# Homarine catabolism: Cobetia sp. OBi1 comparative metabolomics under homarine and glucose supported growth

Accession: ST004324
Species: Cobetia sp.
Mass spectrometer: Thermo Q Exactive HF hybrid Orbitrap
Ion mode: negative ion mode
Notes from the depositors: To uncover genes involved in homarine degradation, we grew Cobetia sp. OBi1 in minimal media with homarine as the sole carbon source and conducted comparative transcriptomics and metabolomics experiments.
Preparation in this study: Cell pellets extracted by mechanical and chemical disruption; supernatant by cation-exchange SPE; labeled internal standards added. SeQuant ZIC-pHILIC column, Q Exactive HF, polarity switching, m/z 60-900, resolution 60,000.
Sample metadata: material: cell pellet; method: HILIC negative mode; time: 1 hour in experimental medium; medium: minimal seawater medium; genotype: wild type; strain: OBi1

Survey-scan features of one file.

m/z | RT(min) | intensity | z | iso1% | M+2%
85.998 | 0.09 | 5.7e7 | - | - | -
61.987 | 0.09 | 3.2e7 | - | - | -
116.927 | 0.09 | 5.3e6 | - | - | -
112.998 | 0.09 | 8.2e5 | - | - | -
72.008 | 0.09 | 5.2e5 | - | - | -
100.003 | 0.09 | 3.5e5 | - | - | -
80.964 | 0.10 | 4.9e6 | - | - | -
83.024 | 0.10 | 1.7e6 | - | - | -
109.040 | 0.10 | 1.3e6 | 1 | 6 | -
85.028 | 0.10 | 1.3e6 | - | - | -
107.035 | 0.10 | 1.0e6 | 1 | 5 | -
132.056 | 0.10 | 6.9e5 | - | - | -
75.008 | 0.10 | 6.8e5 | - | - | -
94.992 | 0.10 | 6.6e5 | - | - | -
146.965 | 0.10 | 6.6e5 | - | - | -
65.013 | 0.10 | 6.4e5 | - | - | -
91.029 | 0.10 | 6.1e5 | - | - | -
68.013 | 0.10 | 4.8e5 | - | - | -
92.024 | 0.10 | 4.6e5 | - | - | -
145.051 | 0.10 | 4.5e5 | - | - | -
82.029 | 0.10 | 3.8e5 | - | - | -
136.051 | 0.10 | 3.7e5 | - | - | -
148.051 | 0.10 | 3.6e5 | - | - | -
134.035 | 0.10 | 3.6e5 | - | - | -
120.056 | 0.10 | 3.1e5 | - | - | -
122.035 | 0.10 | 3.1e5 | - | - | -
96.959 | 0.14 | 4.5e6 | - | - | -
117.018 | 0.15 | 3.2e5 | - | - | -
83.024 | 0.19 | 1.1e6 | - | - | -
65.013 | 0.19 | 7.4e5 | - | - | -
91.029 | 0.19 | 6.5e5 | - | - | -
92.024 | 0.19 | 4.9e5 | - | - | -
136.051 | 0.19 | 3.1e5 | - | - | -
106.040 | 0.22 | 5.8e6 | 1 | 5 | -
107.035 | 0.22 | 8.9e5 | - | - | -
132.056 | 0.22 | 5.4e5 | - | - | -
145.051 | 0.22 | 3.6e5 | - | - | -
120.056 | 0.22 | 3.6e5 | - | - | -
96.976 | 0.38 | 3.6e5 | - | - | -
61.001 | 0.48 | 4.3e5 | - | - | -
212.075 | 0.50 | 1.2e8 | 1 | 11 | 4
106.040 | 0.50 | 9.5e6 | 1 | 6 | -
107.035 | 0.50 | 1.3e6 | - | - | -
132.056 | 0.50 | 9.7e5 | - | - | -
91.029 | 0.50 | 8.7e5 | - | - | -
75.008 | 0.50 | 5.9e5 | - | - | -
112.998 | 0.50 | 5.9e5 | - | - | -
145.051 | 0.50 | 5.6e5 | - | - | -
120.056 | 0.50 | 5.5e5 | - | - | -
210.059 | 0.50 | 5.2e5 | - | - | -
130.040 | 0.50 | 5.2e5 | - | - | -
105.045 | 0.50 | 5.1e5 | - | - | -
133.051 | 0.50 | 4.3e5 | - | - | -
141.000 | 0.50 | 3.9e5 | 1 | 8 | -
171.067 | 0.50 | 3.9e5 | - | - | -
121.051 | 0.50 | 3.8e5 | - | - | -
131.035 | 0.50 | 3.8e5 | - | - | -
118.040 | 0.50 | 3.4e5 | - | - | -
157.051 | 0.50 | 3.2e5 | - | - | -
147.067 | 0.50 | 3.1e5 | - | - | -
83.024 | 0.62 | 1.1e6 | - | - | -
65.013 | 0.62 | 6.5e5 | - | - | -
92.024 | 0.62 | 5.7e5 | - | - | -
136.051 | 0.62 | 3.6e5 | - | - | -
68.013 | 0.62 | 3.3e5 | - | - | -
121.051 | 0.62 | 3.3e5 | - | - | -
105.045 | 0.62 | 3.2e5 | - | - | -
106.040 | 0.67 | 8.2e6 | 1 | 5 | -
107.035 | 0.67 | 1.3e6 | - | - | -
109.040 | 0.67 | 1.0e6 | - | - | -
91.029 | 0.67 | 8.2e5 | 1 | 7 | -
132.056 | 0.67 | 7.4e5 | 1 | 8 | -
120.056 | 0.67 | 5.8e5 | - | - | -
145.051 | 0.67 | 4.6e5 | - | - | -
86.024 | 0.67 | 4.4e5 | - | - | -
130.040 | 0.67 | 3.7e5 | - | - | -
133.051 | 0.67 | 3.7e5 | - | - | -
118.040 | 0.67 | 3.5e5 | - | - | -
109.040 | 0.86 | 5.3e5 | - | - | -
86.024 | 0.91 | 4.1e5 | - | - | -
92.024 | 0.93 | 3.6e5 | - | - | -
65.013 | 0.95 | 5.4e5 | - | - | -
82.040 | 0.95 | 5.1e5 | - | - | -
96.976 | 1.00 | 5.0e5 | - | - | -
132.056 | 1.00 | 4.8e5 | 1 | 7 | -
106.040 | 1.05 | 5.2e6 | 1 | 6 | -
65.013 | 1.05 | 4.9e5 | - | - | -
145.051 | 1.05 | 3.2e5 | - | - | -
154.946 | 1.16 | 3.3e5 | - | - | -
172.957 | 1.23 | 1.2e6 | - | - | -
96.976 | 1.25 | 5.4e5 | - | - | -
61.987 | 1.27 | 2.9e6 | - | - | -
210.059 | 1.28 | 3.6e5 | 1 | 13 | -
733.503 | 1.35 | 1.5e6 | 1 | 43 | 11
745.503 | 1.35 | 7.9e5 | 1 | 44 | -
65.013 | 1.35 | 7.5e5 | - | - | -
759.518 | 1.35 | 6.6e5 | 1 | 45 | -
82.040 | 1.35 | 6.2e5 | - | - | -
91.029 | 1.35 | 5.6e5 | - | - | -
92.024 | 1.35 | 4.4e5 | - | - | -
106.040 | 1.37 | 5.2e6 | 1 | 5 | -
107.035 | 1.37 | 6.6e5 | - | - | -
132.056 | 1.37 | 4.7e5 | - | - | -
719.487 | 1.39 | 8.1e5 | 1 | 47 | 16
325.184 | 1.39 | 6.6e5 | 1 | 17 | -
773.534 | 1.39 | 5.8e5 | 1 | 47 | 16
293.179 | 1.40 | 1.2e6 | 1 | 17 | -
311.169 | 1.40 | 5.1e5 | 1 | 20 | -
339.200 | 1.40 | 4.6e5 | 1 | 23 | -
265.148 | 1.42 | 5.2e6 | 1 | 13 | 4
281.249 | 1.43 | 2.0e7 | 1 | 19 | 2
295.264 | 1.43 | 5.1e6 | 1 | 19 | 2
61.987 | 1.43 | 3.6e6 | - | - | -
283.264 | 1.43 | 2.1e6 | 1 | 21 | -
307.228 | 1.43 | 6.5e5 | 1 | 28 | -
688.492 | 1.43 | 5.4e5 | 1 | 39 | 19
714.508 | 1.43 | 5.0e5 | 1 | 50 | 29
61.001 | 1.43 | 4.4e5 | - | - | -
728.524 | 1.43 | 4.1e5 | 1 | 46 | 23
255.233 | 1.45 | 2.3e7 | 1 | 16 | 2
75.008 | 1.45 | 5.3e5 | - | - | -
253.217 | 1.47 | 1.8e7 | 1 | 17 | -
267.233 | 1.47 | 1.8e7 | 1 | 19 | 2
61.995 | 1.47 | 8.1e6 | - | - | -
62.996 | 1.47 | 6.6e6 | 1 | 1 | -
433.752 | 1.47 | 5.3e5 | 2 | 47 | -
248.080 | 1.48 | 5.8e5 | 2 | 23 | -
96.976 | 1.48 | 5.8e5 | - | - | -
227.201 | 1.48 | 4.4e5 | 1 | 21 | -
420.744 | 1.48 | 4.3e5 | 2 | 42 | -
199.170 | 1.52 | 1.1e6 | 1 | 14 | -
215.165 | 1.54 | 1.3e6 | 1 | 14 | -
107.035 | 1.55 | 5.1e5 | - | - | -
171.138 | 1.57 | 3.9e6 | 1 | 11 | -
106.040 | 1.57 | 3.6e6 | - | - | -
65.013 | 1.59 | 4.7e5 | - | - | -
82.040 | 1.59 | 4.2e5 | - | - | -
157.123 | 1.61 | 3.0e6 | 1 | 10 | -
96.976 | 1.62 | 6.1e5 | - | - | -
76.987 | 1.64 | 3.2e5 | - | - | -
143.107 | 1.69 | 2.2e6 | 1 | 10 | -
129.091 | 1.80 | 1.4e6 | 1 | 8 | -
61.987 | 1.83 | 2.4e6 | - | - | -
207.012 | 1.85 | 3.9e5 | 1 | 12 | -
96.959 | 1.97 | 4.6e5 | - | - | -
115.075 | 2.01 | 6.8e6 | 1 | 6 | -
112.998 | 2.01 | 3.7e5 | - | - | -
106.040 | 2.04 | 6.6e6 | 1 | 5 | -
83.024 | 2.04 | 1.2e6 | 1 | 3 | -
107.035 | 2.04 | 9.2e5 | - | - | -
109.040 | 2.04 | 9.0e5 | - | - | -
91.029 | 2.04 | 7.3e5 | - | - | -
65.013 | 2.04 | 6.9e5 | - | - | -
82.040 | 2.04 | 6.7e5 | - | - | -
92.024 | 2.04 | 5.6e5 | - | - | -
132.056 | 2.04 | 5.1e5 | - | - | -
145.051 | 2.04 | 3.9e5 | - | - | -
76.987 | 2.04 | 3.6e5 | - | - | -
120.056 | 2.04 | 3.2e5 | - | - | -
138.019 | 2.06 | 4.8e5 | 1 | 6 | -
61.987 | 2.08 | 2.5e6 | - | - | -
135.044 | 2.15 | 6.3e5 | - | - | -
169.008 | 2.22 | 4.1e5 | - | - | -
116.933 | 2.23 | 6.2e5 | - | - | -
339.079 | 2.23 | 4.0e5 | 1 | 18 | -
106.040 | 2.25 | 7.1e6 | 1 | 5 | -
109.040 | 2.25 | 9.8e5 | 1 | 7 | -
107.035 | 2.25 | 9.2e5 | - | - | -
65.013 | 2.25 | 8.9e5 | - | - | -
82.040 | 2.25 | 7.8e5 | - | - | -
91.029 | 2.25 | 7.2e5 | - | - | -
92.024 | 2.25 | 6.9e5 | - | - | -
237.124 | 2.25 | 6.3e5 | 1 | 12 | -
132.056 | 2.25 | 5.6e5 | - | - | -
145.051 | 2.25 | 4.4e5 | - | - | -
120.056 | 2.25 | 3.7e5 | - | - | -
68.013 | 2.25 | 3.5e5 | - | - | -
81.045 | 2.25 | 3.3e5 | - | - | -
136.051 | 2.25 | 3.2e5 | - | - | -
110.035 | 2.25 | 3.2e5 | - | - | -
101.060 | 2.27 | 4.7e6 | 1 | 6 | -
209.045 | 2.27 | 2.7e6 | 1 | 11 | -
91.021 | 2.27 | 2.1e6 | - | - | -
121.028 | 2.29 | 1.5e6 | - | - | -
178.027 | 2.29 | 5.7e5 | - | - | -
96.959 | 2.29 | 4.4e5 | - | - | -
123.901 | 2.30 | 3.5e5 | - | - | -
87.044 | 2.32 | 3.9e5 | - | - | -
166.054 | 2.34 | 1.4e6 | - | - | -
172.957 | 2.36 | 1.9e6 | - | - | -
154.946 | 2.37 | 5.2e5 | - | - | -
75.008 | 2.39 | 4.7e5 | - | - | -
61.987 | 2.42 | 2.6e6 | - | - | -
96.976 | 2.42 | 6.2e5 | - | - | -
123.901 | 2.46 | 3.7e5 | - | - | -
61.987 | 2.47 | 2.6e6 | - | - | -
114.935 | 2.49 | 1.6e6 | - | - | -
337.906 | 2.49 | 8.2e5 | - | - | -
116.933 | 2.49 | 7.6e5 | - | - | -
339.904 | 2.49 | 3.9e5 | - | - | -
96.959 | 2.53 | 1.7e6 | - | - | -
124.990 | 2.53 | 1.1e6 | - | - | -
116.927 | 2.53 | 6.8e5 | - | - | -
65.013 | 2.58 | 6.4e5 | - | - | -
82.040 | 2.58 | 4.5e5 | - | - | -
91.029 | 2.58 | 4.5e5 | - | - | -
92.024 | 2.58 | 3.8e5 | - | - | -
106.040 | 2.59 | 4.1e6 | 1 | 5 | -
107.035 | 2.59 | 5.6e5 | - | - | -
132.056 | 2.59 | 4.1e5 | - | - | -
114.935 | 2.63 | 1.4e6 | - | - | -
96.976 | 2.63 | 6.8e5 | - | - | -
61.987 | 2.64 | 2.6e6 | - | - | -
112.998 | 2.64 | 3.8e5 | - | - | -
116.927 | 2.73 | 6.3e5 | - | - | -
107.035 | 2.76 | 4.9e5 | - | - | -
114.935 | 2.78 | 1.1e6 | - | - | -
106.040 | 2.80 | 3.1e6 | 1 | 6 | -
125.035 | 2.81 | 1.6e6 | 1 | 6 | -
116.933 | 2.81 | 5.2e5 | - | - | -
96.959 | 2.81 | 5.1e5 | - | - | -
61.987 | 2.85 | 2.6e6 | - | - | -
106.040 | 2.90 | 4.1e6 | 1 | 6 | -
109.040 | 2.90 | 6.7e5 | - | - | -
91.029 | 2.90 | 5.3e5 | - | - | -
82.040 | 2.90 | 4.8e5 | - | - | -
65.013 | 2.90 | 4.7e5 | - | - | -
92.024 | 2.90 | 3.9e5 | - | - | -
107.035 | 2.91 | 6.1e5 | - | - | -
132.056 | 2.91 | 3.3e5 | - | - | -
61.987 | 2.96 | 2.4e6 | - | - | -
75.008 | 2.96 | 4.9e5 | - | - | -
114.935 | 3.00 | 1.0e6 | - | - | -
129.060 | 3.03 | 7.2e6 | 1 | 5 | -
96.976 | 3.08 | 6.9e5 | - | - | -
106.040 | 3.10 | 5.5e6 | 1 | 6 | -
107.035 | 3.10 | 7.7e5 | 1 | 3 | -
91.029 | 3.10 | 5.4e5 | - | - | -
132.056 | 3.10 | 4.7e5 | 1 | 7 | -
145.051 | 3.10 | 3.5e5 | - | - | -
92.024 | 3.10 | 3.3e5 | - | - | -
120.056 | 3.10 | 3.1e5 | - | - | -
116.933 | 3.13 | 4.1e5 | - | - | -
114.935 | 3.35 | 7.9e5 | - | - | -
61.987 | 3.37 | 2.3e6 | - | - | -
96.976 | 3.46 | 6.6e5 | - | - | -
186.006 | 3.46 | 4.0e5 | - | - | -
106.040 | 3.49 | 5.5e6 | 1 | 5 | -
107.035 | 3.49 | 8.1e5 | - | - | -
109.040 | 3.49 | 6.6e5 | - | - | -
91.029 | 3.49 | 5.0e5 | - | - | -
132.056 | 3.49 | 4.9e5 | - | - | -
120.056 | 3.49 | 3.6e5 | - | - | -
109.040 | 3.66 | 6.4e5 | - | - | -
65.013 | 3.66 | 5.6e5 | - | - | -
87.008 | 3.68 | 1.0e6 | 1 | 4 | 10
106.040 | 3.71 | 7.9e6 | 1 | 5 | -
107.035 | 3.71 | 1.1e6 | - | - | -
109.040 | 3.71 | 9.3e5 | - | - | -
91.029 | 3.71 | 7.3e5 | - | - | -
132.056 | 3.71 | 6.7e5 | - | - | -
82.040 | 3.71 | 4.6e5 | - | - | -
120.056 | 3.71 | 4.5e5 | - | - | -
92.024 | 3.71 | 4.4e5 | - | - | -
145.051 | 3.71 | 4.3e5 | - | - | -
130.040 | 3.71 | 4.0e5 | - | - | -
105.045 | 3.71 | 3.9e5 | - | - | -
133.051 | 3.71 | 3.1e5 | - | - | -
274.093 | 3.76 | 7.2e5 | - | - | -
61.987 | 3.78 | 2.4e6 | - | - | -
96.959 | 3.85 | 5.3e5 | - | - | -
61.987 | 3.87 | 2.2e6 | - | - | -
111.019 | 3.87 | 9.9e5 | 1 | 5 | -
96.976 | 3.87 | 6.5e5 | - | - | -
87.008 | 3.90 | 5.5e5 | - | - | -
61.987 | 3.98 | 2.3e6 | - | - | -
189.033 | 3.98 | 4.0e5 | - | - | -
106.040 | 4.04 | 6.8e6 | 1 | 5 | -
107.035 | 4.04 | 8.9e5 | - | - | -
109.040 | 4.04 | 8.6e5 | - | - | -
91.029 | 4.04 | 7.1e5 | 1 | 5 | -
132.056 | 4.04 | 5.4e5 | - | - | -
82.040 | 4.04 | 5.0e5 | - | - | -
92.024 | 4.04 | 4.7e5 | - | - | -
65.013 | 4.04 | 4.5e5 | - | - | -
145.051 | 4.04 | 4.1e5 | - | - | -
120.056 | 4.04 | 3.8e5 | - | - | -
61.987 | 4.10 | 2.2e6 | - | - | -
300.870 | 4.21 | 4.7e5 | - | - | -
106.040 | 4.24 | 9.0e6 | 1 | 5 | -
107.035 | 4.24 | 1.1e6 | - | - | -
109.040 | 4.24 | 1.0e6 | - | - | -
91.029 | 4.24 | 8.9e5 | - | - | -
96.976 | 4.24 | 6.1e5 | - | - | -
132.056 | 4.24 | 6.1e5 | - | - | -
145.051 | 4.24 | 5.2e5 | - | - | -
120.056 | 4.24 | 4.1e5 | - | - | -
105.045 | 4.24 | 3.9e5 | - | - | -
133.051 | 4.24 | 3.4e5 | - | - | -
130.040 | 4.24 | 3.3e5 | - | - | -
148.051 | 4.24 | 3.2e5 | - | - | -
136.051 | 4.24 | 3.2e5 | - | - | -
114.935 | 4.27 | 5.6e5 | - | - | -
65.013 | 4.29 | 7.4e5 | - | - | -
82.040 | 4.29 | 6.2e5 | - | - | -
92.024 | 4.29 | 6.2e5 | - | - | -
215.837 | 4.29 | 3.7e5 | - | - | -
68.013 | 4.29 | 3.3e5 | - | - | -
498.836 | 4.32 | 4.2e5 | - | - | -
312.871 | 4.32 | 4.2e5 | - | - | -
210.059 | 4.32 | 3.7e5 | - | - | -
126.904 | 4.34 | 7.2e7 | - | - | -
156.012 | 4.34 | 1.2e7 | 1 | 7 | 5
188.905 | 4.34 | 2.3e6 | - | - | -
61.987 | 4.37 | 1.0e7 | - | - | -
96.976 | 4.37 | 6.2e5 | - | - | -
75.008 | 4.37 | 5.1e5 | - | - | -
114.935 | 4.38 | 5.3e5 | - | - | -
103.039 | 4.40 | 8.7e5 | - | - | -
61.001 | 4.40 | 4.9e5 | - | - | -
318.737 | 4.42 | 5.4e5 | - | - | -
394.002 | 4.43 | 7.9e5 | - | - | -
443.644 | 4.43 | 4.7e5 | - | - | -
398.987 | 4.43 | 3.2e5 | - | - | -
316.739 | 4.50 | 1.2e6 | - | - | -
248.973 | 4.52 | 9.1e6 | 1 | 2 | -
205.159 | 4.55 | 3.6e5 | - | - | -
65.013 | 4.57 | 4.8e5 | - | - | -
96.976 | 4.58 | 6.8e5 | - | - | -
179.087 | 4.61 | 3.2e6 | - | - | -
266.090 | 4.61 | 1.1e6 | - | - | -
114.935 | 4.61 | 5.1e5 | - | - | -
271.075 | 4.61 | 4.9e5 | - | - | -
139.031 | 4.68 | 6.3e6 | 1 | 5 | -
96.976 | 4.68 | 5.9e5 | - | - | -
329.085 | 4.68 | 4.1e5 | - | - | -
135.043 | 4.71 | 3.3e5 | - | - | -
134.046 | 4.73 | 1.8e7 | 1 | 6 | -
92.024 | 4.76 | 4.2e5 | - | - | -
180.094 | 4.78 | 4.2e5 | - | - | -
93.000 | 4.89 | 3.4e5 | - | - | -
103.039 | 4.92 | 2.1e6 | - | - | -
164.071 | 4.92 | 1.4e6 | 1 | 9 | -
106.040 | 5.04 | 6.2e6 | 1 | 5 | 1
83.024 | 5.04 | 1.1e6 | - | - | -
109.040 | 5.04 | 8.8e5 | - | - | -
107.035 | 5.04 | 8.3e5 | 1 | 4 | -
91.029 | 5.04 | 6.5e5 | - | - | -
82.040 | 5.04 | 6.0e5 | - | - | -
92.024 | 5.04 | 5.1e5 | - | - | -
132.056 | 5.04 | 4.1e5 | 1 | 9 | -
145.051 | 5.04 | 3.5e5 | - | - | -
65.013 | 5.05 | 7.1e5 | - | - | -
68.013 | 5.05 | 3.1e5 | - | - | -
61.987 | 5.07 | 2.3e6 | - | - | -
172.957 | 5.08 | 1.2e6 | - | - | -
89.023 | 5.08 | 3.7e5 | - | - | -
154.946 | 5.10 | 3.4e5 | - | - | -
96.976 | 5.12 | 6.8e5 | - | - | -
89.023 | 5.18 | 3.8e5 | - | - | -
160.061 | 5.25 | 1.3e6 | 1 | 8 | -
114.935 | 5.25 | 5.0e5 | - | - | -
120.056 | 5.25 | 3.5e5 | - | - | -
122.024 | 5.28 | 3.2e5 | - | - | -
106.040 | 5.30 | 8.0e6 | - | - | -
109.040 | 5.30 | 1.0e6 | - | - | -
91.029 | 5.30 | 8.4e5 | 1 | 6 | -
82.040 | 5.30 | 8.2e5 | - | - | -
92.024 | 5.30 | 6.4e5 | - | - | -
132.056 | 5.30 | 5.8e5 | - | - | -
145.051 | 5.30 | 5.0e5 | - | - | -
68.013 | 5.30 | 3.5e5 | - | - | -
61.987 | 5.32 | 2.0e6 | - | - | -
89.023 | 5.35 | 4.0e5 | - | - | -
107.035 | 5.36 | 1.0e6 | 1 | 4 | -
65.013 | 5.36 | 9.5e5 | - | - | -
76.987 | 5.36 | 4.5e5 | - | - | -
107.043 | 5.36 | 4.2e5 | - | - | -
136.050 | 5.36 | 3.1e5 | - | - | -
103.039 | 5.41 | 5.6e5 | - | - | -
114.935 | 5.47 | 6.3e5 | - | - | -
122.024 | 5.50 | 4.8e5 | - | - | -
110.060 | 5.50 | 3.4e5 | - | - | -
61.987 | 5.53 | 1.7e6 | - | - | -
110.060 | 5.57 | 4.2e5 | - | - | -
75.008 | 5.59 | 4.1e5 | - | - | -
65.013 | 5.60 | 5.3e5 | - | - | -
139.058 | 5.62 | 3.8e5 | 1 | 8 | -
177.066 | 5.63 | 3.9e5 | - | - | -
136.039 | 5.65 | 1.8e7 | 1 | 8 | -
92.049 | 5.65 | 9.9e5 | 1 | 7 | -
229.098 | 5.65 | 8.9e5 | 1 | 15 | -
110.060 | 5.66 | 4.8e5 | 1 | 8 | -
96.976 | 5.71 | 6.7e5 | - | - | -
198.040 | 5.71 | 4.4e5 | - | - | -
114.935 | 5.75 | 6.5e5 | - | - | -
61.001 | 5.77 | 3.1e5 | - | - | -
83.024 | 5.78 | 4.8e5 | - | - | -
83.024 | 5.86 | 8.3e5 | - | - | -
96.976 | 5.86 | 6.3e5 | - | - | -
